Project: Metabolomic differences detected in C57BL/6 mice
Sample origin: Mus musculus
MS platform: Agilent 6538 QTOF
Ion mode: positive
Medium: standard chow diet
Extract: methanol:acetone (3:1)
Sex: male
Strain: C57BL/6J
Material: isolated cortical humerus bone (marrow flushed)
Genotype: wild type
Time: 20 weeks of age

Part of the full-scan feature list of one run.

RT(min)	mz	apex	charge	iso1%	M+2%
1.93	595.374	1.5e3	-	-	-
1.95	371.011	6.8e3	-	-	-
1.95	576.351	6.4e3	-	-	-
1.95	392.999	6.3e3	-	-	-
1.95	329.043	6.3e3	-	-	-
1.95	243.079	5.9e3	-	-	-
1.95	177.107	3.1e3	-	-	-
1.95	309.012	2.9e3	-	-	-
1.95	431.262	2.5e3	-	-	-
1.95	377.024	2.3e3	-	-	-
1.95	443.005	1.9e3	-	-	-
1.95	640.979	1.9e3	-	-	-
1.95	545.028	1.6e3	-	-	-
1.98	330.995	4.9e3	-	-	-
1.98	275.141	4.4e3	-	-	-
1.98	332.972	3.9e3	-	-	-
1.98	466.987	2.7e3	-	-	-
1.98	233.093	2.5e3	-	-	-
1.98	505.008	2.3e3	-	-	-
1.98	105.001	2.3e3	-	-	-
1.98	506.987	2.1e3	-	-	-
1.98	864.616	1.8e3	-	-	-
2.00	474.283	5.9e3	1	34	-
2.00	460.979	5.8e3	-	-	-
2.00	338.126	3.8e3	-	-	-
2.00	480.239	3.8e3	-	-	-
2.00	873.542	2.9e3	1	50	-
2.00	121.037	2.9e3	-	-	-
2.00	540.830	2.2e3	-	-	-
2.00	318.908	2.2e3	-	-	-
2.00	970.656	2.0e3	-	-	-
2.00	311.119	2.0e3	-	-	-
2.00	302.124	1.7e3	-	-	-
2.00	439.003	1.6e3	-	-	-
2.02	528.966	5.0e3	-	-	-
2.02	482.964	3.5e3	-	-	-
2.02	359.104	3.4e3	-	-	-
2.02	344.926	2.8e3	-	-	-
2.02	151.117	2.5e3	-	-	-
2.02	708.967	1.8e3	-	-	-
2.02	325.237	1.7e3	-	-	-
2.02	250.196	1.7e3	-	-	-
2.02	680.996	1.5e3	-	-	-
2.05	847.636	6.8e3	-	-	-
2.05	422.939	5.1e3	-	-	-
2.05	550.954	3.6e3	-	-	-
2.05	431.775	3.4e3	-	-	-
2.05	686.926	3.0e3	-	-	-
2.05	427.091	2.4e3	-	-	-
2.05	909.641	1.9e3	-	-	-
2.05	421.196	1.7e3	-	-	-
2.05	495.077	1.7e3	-	-	-
2.07	139.104	6.4e3	-	-	-
2.07	430.908	5.4e3	-	-	-
2.07	150.993	5.2e3	-	-	-
2.07	490.930	4.6e3	-	-	-
2.07	558.918	3.9e3	-	-	-
2.07	264.132	3.7e3	-	-	-
2.07	498.891	2.6e3	-	-	-
2.07	618.939	2.6e3	-	-	-
2.07	206.170	2.5e3	-	-	-
2.07	474.934	2.5e3	-	-	-
2.07	835.490	2.1e3	-	-	-
2.07	314.995	2.1e3	-	-	-
2.07	496.819	1.9e3	-	-	-
2.07	833.474	1.7e3	-	-	-
2.07	372.238	1.5e3	-	-	-
2.07	505.305	1.5e3	-	-	-
2.09	301.122	8.1e3	-	-	-
2.09	136.009	7.9e3	-	-	-
2.09	287.142	4.3e3	-	-	-
2.09	338.983	3.1e3	-	-	-
2.09	626.899	2.7e3	-	-	-
2.09	410.248	2.4e3	-	-	-
2.09	446.283	2.2e3	-	-	-
2.09	477.971	2.1e3	-	-	-
2.09	694.888	1.9e3	-	-	-
2.09	950.539	1.8e3	-	-	-
2.09	499.956	1.7e3	-	-	-
2.09	559.913	1.7e3	-	-	-
2.11	991.569	6.6e3	1	53	-
2.11	362.924	4.6e3	-	-	-
2.11	468.295	3.4e3	-	-	-
2.11	689.362	2.5e3	-	-	-
2.11	545.962	2.3e3	-	-	-
2.11	634.865	2.1e3	-	-	-
2.11	635.926	1.9e3	-	-	-
2.11	613.948	1.6e3	-	-	-
2.14	508.280	4.2e3	1	48	-
2.14	154.038	2.8e3	-	-	-
2.14	575.908	2.7e3	-	-	-
2.14	335.159	2.7e3	-	-	-
2.14	344.254	2.4e3	-	-	-
2.14	566.880	2.3e3	-	-	-
2.14	733.389	2.0e3	-	-	-
2.14	627.901	1.9e3	-	-	-
2.14	779.866	1.8e3	-	-	-
2.14	567.940	1.4e3	-	-	-
2.16	523.262	8.9e3	-	-	-
2.16	303.959	6.3e3	-	-	-
